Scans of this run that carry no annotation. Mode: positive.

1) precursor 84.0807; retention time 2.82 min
82.989|11
84.044|9
84.079|100

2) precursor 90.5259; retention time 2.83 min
76.020|17
79.017|45
85.023|11
87.005|9
88.024|100

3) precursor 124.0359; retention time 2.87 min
79.056|77
80.046|56
84.959|79
95.052|90
99.953|75
105.037|100
110.976|44

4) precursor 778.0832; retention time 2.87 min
173.009|22
188.919|12
223.927|14
225.929|12
235.069|12
254.974|13
264.914|12
277.927|12
288.111|16
332.935|13
335.083|12
338.987|13
439.141|15
561.974|15
662.092|16
693.987|100
695.028|13
736.043|30

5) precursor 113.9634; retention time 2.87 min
82.976|17
86.060|16
87.934|10
90.948|19
91.012|12
91.057|16
95.048|7
96.044|16
100.030|7
108.960|16
112.023|14
113.964|100

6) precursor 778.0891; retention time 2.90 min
119.087|14
132.987|15
176.996|16
196.177|15
209.078|14
228.920|13
243.941|28
321.927|13
407.058|15
413.181|16
449.241|14
542.960|18
561.955|23
603.892|13
693.988|100
736.019|20
737.026|14
778.086|17

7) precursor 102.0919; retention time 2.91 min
79.017|40
85.063|5
88.023|100
89.024|8
93.027|4
97.029|87
102.091|43

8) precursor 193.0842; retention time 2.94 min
84.959|9
97.030|8
102.962|8
109.959|6
116.092|6
120.082|10
128.984|9
135.043|13
139.078|7
149.056|10
149.093|9
168.056|9
181.080|11
182.082|7
183.003|7
183.019|11
188.995|10
193.085|100

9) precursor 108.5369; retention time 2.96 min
78.000|32
81.068|12
82.998|16
87.005|100
96.011|30
100.939|15
101.965|17
105.013|37

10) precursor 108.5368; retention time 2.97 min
77.999|31
86.008|6
87.004|100
90.905|11
96.011|100
105.015|23

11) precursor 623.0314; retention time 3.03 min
125.992|19
208.968|16
212.914|57
227.926|33
228.910|15
241.945|19
245.939|18
246.924|22
247.933|18
267.945|19
269.939|28
274.935|17
288.930|17
331.954|16
393.970|26
476.002|30
540.013|21
623.034|100

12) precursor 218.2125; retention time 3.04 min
98.986|11
100.046|15
100.071|12
115.078|12
116.999|10
130.997|10
147.123|10
161.016|12
174.052|12
183.099|12
183.155|11
198.916|12
200.033|11
200.167|11
200.201|11
210.089|16
215.018|16
218.214|100

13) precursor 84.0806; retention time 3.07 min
79.017|19
84.080|100

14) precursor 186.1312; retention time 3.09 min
84.960|100
93.041|15
101.000|19
109.067|31
111.040|15
111.079|21
125.097|18
127.077|20
127.091|30
135.949|17
141.092|17
145.103|29
153.072|16
163.115|30
165.062|26
181.041|19
181.119|23
186.134|24

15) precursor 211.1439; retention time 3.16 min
82.949|17
99.006|14
107.088|12
111.042|14
132.939|11
146.996|12
149.940|11
154.077|10
157.014|11
162.008|10
165.009|11
188.019|20
193.002|14
193.084|11
197.031|11
200.102|20
207.022|12
211.145|100

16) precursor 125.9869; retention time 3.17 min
84.873|8
84.935|8
84.959|100
85.045|11
88.022|12
97.030|11
97.983|6
100.994|15
102.970|16
107.062|8
110.981|7
115.947|10
121.001|5

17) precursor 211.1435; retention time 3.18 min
107.089|11
110.052|8
114.087|7
125.002|9
143.997|9
151.061|9
165.134|8
169.125|9
174.013|11
179.110|13
183.149|18
184.149|8
190.074|8
193.036|7
193.991|8
195.111|10
199.088|10
211.144|100

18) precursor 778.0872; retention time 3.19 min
82.947|11
226.915|16
228.911|12
235.976|11
243.943|14
320.081|12
337.947|10
399.014|11
429.951|10
436.894|9
491.138|10
562.979|10
693.993|100
694.990|21
736.040|34
737.045|15
776.236|11
778.090|17

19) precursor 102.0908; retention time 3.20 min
78.931|5
79.016|13
88.023|100
89.020|5
96.926|4
97.029|51
102.091|38

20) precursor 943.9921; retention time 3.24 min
86.097|10
130.921|9
226.909|9
232.131|11
286.907|11
308.157|11
314.100|11
347.026|11
396.927|11
418.476|11
447.013|10
502.964|9
588.585|10
623.750|9
669.765|11
758.405|12
797.005|10
943.992|100

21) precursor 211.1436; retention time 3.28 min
79.052|9
86.095|59
91.057|12
97.067|11
115.075|16
127.048|17
131.921|10
140.953|10
143.092|13
150.105|9
151.111|15
155.106|16
159.120|15
175.074|12
177.125|13
187.061|16
200.099|10
211.147|100

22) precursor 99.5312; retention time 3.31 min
77.998|9
79.016|25
87.004|92
88.024|100
94.027|15
94.045|9
95.031|13
96.010|89
97.029|83

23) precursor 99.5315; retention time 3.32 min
81.033|19
82.064|23
85.012|15
87.002|41
88.024|83
94.025|11
96.009|94
97.013|22
97.029|100

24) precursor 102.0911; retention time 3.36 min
79.018|17
79.078|6
88.023|100
97.029|77
102.091|45

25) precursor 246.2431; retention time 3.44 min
85.066|14
85.119|11
98.976|11
109.064|13
123.114|11
147.078|10
151.074|16
155.055|11
156.110|11
174.997|12
181.123|30
185.102|12
187.117|12
203.062|12
209.040|14
228.234|23
241.861|11
246.246|100

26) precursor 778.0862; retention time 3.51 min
80.946|9
181.985|15
203.920|11
210.917|9
228.113|9
236.841|8
249.096|8
267.954|8
337.948|12
393.696|8
409.979|8
458.922|9
480.001|10
553.169|9
675.459|10
693.992|100
735.051|10
737.031|10

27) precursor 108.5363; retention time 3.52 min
77.998|13
86.008|9
86.025|5
87.005|100
90.902|9
93.029|15
94.024|8
95.006|16
96.010|50
98.019|15
99.947|10
102.998|11

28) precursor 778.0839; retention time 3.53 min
80.946|9
150.049|9
151.005|10
152.997|13
164.959|11
182.971|8
228.911|8
243.941|19
296.861|12
355.955|10
369.927|11
383.995|9
693.987|100
714.642|10
728.930|9
736.040|22
737.028|11
778.075|12

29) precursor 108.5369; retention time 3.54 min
77.999|52
86.988|43
87.006|100
93.032|56
96.009|72
97.002|41
97.028|47
97.933|39
105.040|36

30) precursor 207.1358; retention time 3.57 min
95.086|12
97.065|8
125.987|9
133.103|12
142.968|12
148.043|14
149.013|10
149.042|14
151.038|11
155.017|8
161.072|10
164.115|10
167.163|12
174.012|10
176.117|12
176.992|11
179.024|12
207.138|100

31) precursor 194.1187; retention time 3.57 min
80.949|8
109.037|11
120.962|8
133.089|13
135.043|77
137.089|20
142.966|9
143.974|14
147.052|11
151.100|11
151.965|8
153.014|5
162.054|21
163.024|18
170.969|11
171.989|17
178.016|9
194.120|100

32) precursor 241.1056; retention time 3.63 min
116.965|9
121.063|7
121.098|8
171.095|13
177.977|8
181.090|10
182.126|7
183.137|11
183.992|9
188.983|9
200.135|9
201.048|11
203.985|10
207.093|10
211.112|6
231.053|10
241.106|100

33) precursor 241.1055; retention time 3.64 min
81.070|14
98.988|11
124.083|7
141.959|14
152.073|9
158.153|10
159.952|11
162.975|9
167.071|11
183.100|11
184.118|8
185.987|9
195.142|11
196.143|16
205.127|8
241.106|100

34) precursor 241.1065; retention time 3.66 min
91.052|8
114.953|8
141.953|7
151.099|6
156.946|8
157.017|8
161.068|6
169.953|9
183.033|9
189.011|7
197.082|6
201.180|10
205.037|10
209.121|7
215.018|8
218.815|7
221.993|7
241.108|100

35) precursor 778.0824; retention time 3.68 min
96.924|9
102.091|10
160.885|11
207.036|14
207.077|9
235.963|10
237.998|11
243.942|18
297.074|9
337.946|11
401.145|9
455.073|10
645.018|11
677.042|13
693.992|100
695.000|15
736.036|47
737.038|17

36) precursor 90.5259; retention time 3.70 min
76.515|57
86.999|17
87.048|15
87.472|24
87.526|6
88.023|100
88.519|29
90.522|17

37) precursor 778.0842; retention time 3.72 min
84.043|11
120.082|15
197.087|12
231.989|12
236.965|14
245.941|18
246.918|14
254.959|16
285.989|16
295.061|11
300.928|15
320.914|15
326.787|16
453.112|12
536.841|13
693.990|100
694.998|12
736.042|44

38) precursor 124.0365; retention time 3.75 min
81.069|82
84.960|32
89.062|47
92.017|38
97.997|18
113.019|34
124.039|100

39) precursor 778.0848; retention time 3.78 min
83.021|19
171.028|17
210.922|21
215.969|15
245.932|12
253.011|15
317.935|12
350.894|14
370.904|14
401.099|16
447.954|13
449.952|12
460.020|13
470.979|16
693.994|100
694.927|14
695.005|15
736.028|33

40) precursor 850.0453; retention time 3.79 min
245.936|12
319.930|4
563.965|6
675.978|11
807.917|6
808.003|100
809.002|10
850.053|10

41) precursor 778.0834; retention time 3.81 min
84.041|11
195.111|11
210.918|12
215.969|13
230.050|12
233.978|23
234.967|13
246.925|14
267.956|11
346.966|11
351.016|11
513.958|15
524.824|15
541.971|21
561.980|20
604.959|13
693.998|100
736.028|33

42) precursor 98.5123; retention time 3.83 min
82.065|6
83.051|16
85.025|19
86.005|14
87.004|100
88.006|21
88.024|19
95.006|13
96.010|64
97.011|19

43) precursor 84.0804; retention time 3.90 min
83.013|17
84.047|52
84.081|100

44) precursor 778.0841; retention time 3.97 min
225.928|24
241.937|16
245.937|32
304.974|16
334.953|21
350.780|22
398.880|16
425.936|23
429.953|40
434.693|17
453.009|18
482.795|17
542.799|18
629.917|18
693.991|100
694.996|20
736.042|46
742.273|17

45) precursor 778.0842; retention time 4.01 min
92.032|12
127.949|17
156.006|12
186.896|12
186.963|13
243.947|30
378.946|12
394.709|15
395.224|15
480.962|13
561.965|25
624.073|13
693.938|13
693.993|100
694.998|26
702.244|16
704.849|12
736.051|32

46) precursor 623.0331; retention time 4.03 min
164.959|28
210.918|33
212.922|30
227.927|88
245.938|100
246.920|34
247.936|34
267.942|36
269.938|39
285.954|41
288.928|39
331.954|48
351.960|26
373.968|31
413.986|29
415.975|44
540.006|87
623.030|77

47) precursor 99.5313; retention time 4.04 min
80.017|11
85.020|12
87.004|49
88.023|100
90.947|8
96.008|54
96.991|11
97.007|13
97.026|64
98.007|10

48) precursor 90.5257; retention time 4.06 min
78.000|21
79.017|35
85.022|15
87.005|37
88.021|100

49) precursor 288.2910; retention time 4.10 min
84.078|6
86.998|8
88.077|24
95.048|10
106.085|6
115.075|6
146.996|8
171.024|9
185.036|6
203.998|7
209.067|5
226.151|6
228.187|6
235.218|7
236.984|6
241.109|6
265.093|6
288.294|100

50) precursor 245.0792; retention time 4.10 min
81.053|45
81.954|57
91.053|47
127.034|55
145.105|36
149.988|43
155.038|43
159.945|37
159.976|47
167.107|33
169.090|57
204.013|43
222.029|41
224.140|43
227.163|39
229.018|47
229.179|47
245.081|100

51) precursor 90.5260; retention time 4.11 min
78.992|8
79.018|57
87.007|14
88.024|100

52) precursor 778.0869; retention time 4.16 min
165.951|13
190.871|9
241.944|21
246.893|12
275.145|10
317.940|11
375.039|10
417.002|12
499.969|9
541.981|9
561.966|18
636.937|11
687.225|10
693.990|100
695.006|37
698.142|11
736.031|21
737.034|10

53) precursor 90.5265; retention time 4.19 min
74.974|7
76.016|9
79.018|25
87.006|22
88.023|100
88.093|9

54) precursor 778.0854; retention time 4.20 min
123.042|8
155.985|9
189.095|9
195.897|11
225.941|13
237.959|10
246.930|10
247.914|9
295.943|9
333.961|9
361.185|9
421.107|10
429.955|10
523.026|9
693.927|10
693.993|100
694.996|12
736.030|19

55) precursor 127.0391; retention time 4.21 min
82.064|17
84.958|9
88.024|14
90.947|9
93.022|13
102.853|9
102.947|11
103.067|7
105.043|15
113.034|11
116.005|16
125.067|10
127.039|100

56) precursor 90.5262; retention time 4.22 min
79.018|58
81.937|29
85.024|28
87.000|26
88.023|100

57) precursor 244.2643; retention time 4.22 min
116.988|15
119.086|17
123.081|18
124.992|14
127.006|23
127.113|13
128.984|14
143.074|18
169.085|13
173.057|15
183.027|13
192.019|14
197.157|14
204.969|19
209.120|15
218.941|16
226.227|16
244.266|100

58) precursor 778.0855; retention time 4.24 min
120.076|18
132.993|22
205.928|20
243.942|34
244.923|40
245.931|24
293.032|21
357.957|25
366.901|20
457.022|20
491.180|20
506.602|18
561.971|32
693.945|20
693.996|100
694.994|23
736.042|59
778.086|20

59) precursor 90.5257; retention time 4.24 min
79.020|28
85.023|26
88.025|100

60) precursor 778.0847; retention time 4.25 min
208.923|12
235.980|15
243.941|16
244.923|11
248.984|12
280.098|12
327.222|11
445.162|13
474.801|14
507.106|12
562.003|18
568.944|12
581.017|13
620.959|11
685.097|11
693.936|10
693.999|100
736.036|16

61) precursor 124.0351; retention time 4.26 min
82.068|37
84.964|47
90.948|24
96.012|58
97.105|49
106.072|41
107.085|41
113.025|100
118.029|49
122.019|16

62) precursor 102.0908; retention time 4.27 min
79.018|36
88.023|100
97.028|47
102.091|44

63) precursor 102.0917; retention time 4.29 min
79.019|61
88.023|84
93.034|8
97.027|35
102.090|100

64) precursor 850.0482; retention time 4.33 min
227.926|11
236.962|4
248.917|7
297.933|5
543.961|5
675.973|13
807.906|8
808.000|100
809.010|13
850.051|5

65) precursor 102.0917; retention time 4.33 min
79.018|25
82.986|6
88.023|100
97.028|78
102.092|37

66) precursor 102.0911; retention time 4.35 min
79.017|29
84.959|6
88.024|84
97.028|100
102.090|23

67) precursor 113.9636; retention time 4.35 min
82.993|100
86.059|59
87.045|75
90.951|78
98.063|63
108.961|49
113.964|82

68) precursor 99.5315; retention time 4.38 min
79.022|11
84.027|11
85.024|16
87.006|70
88.022|41
89.003|16
89.023|13
90.949|11
94.028|16
96.008|46
97.010|27
97.029|100
98.019|16

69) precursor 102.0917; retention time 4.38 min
79.017|26
80.049|5
85.059|4
88.023|100
89.043|5
92.896|7
97.028|48
102.092|45

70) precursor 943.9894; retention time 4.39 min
195.103|11
312.144|17
376.700|11
379.053|13
454.753|12
467.171|14
474.796|11
498.814|15
569.150|12
569.263|11
661.689|11
672.659|11
706.987|12
714.923|14
733.242|17
865.029|11
941.207|15
943.983|100

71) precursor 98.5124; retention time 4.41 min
87.006|52
88.022|36
94.030|15
96.011|100
97.011|19

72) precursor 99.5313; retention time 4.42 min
79.020|13
81.059|9
85.022|14
86.022|19
87.003|51
88.002|16
88.022|100
91.042|15
94.029|21
96.011|55
97.011|23
97.028|88

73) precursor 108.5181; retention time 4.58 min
77.997|22
81.936|6
85.004|10
87.004|73
88.023|14
95.014|17
96.009|100
98.016|26
105.015|14
105.039|25
106.015|14

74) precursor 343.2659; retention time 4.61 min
77.005|77
85.085|18
91.052|18
95.015|32
117.035|16
138.030|16
157.939|18
159.083|18
184.951|16
192.183|18
215.049|16
244.926|19
245.878|18
274.974|19
281.083|21
296.894|16
325.258|100
326.258|19

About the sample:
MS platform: maXis
Study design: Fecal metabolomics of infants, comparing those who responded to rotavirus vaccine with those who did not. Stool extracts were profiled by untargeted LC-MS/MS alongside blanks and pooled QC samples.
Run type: blank
Study: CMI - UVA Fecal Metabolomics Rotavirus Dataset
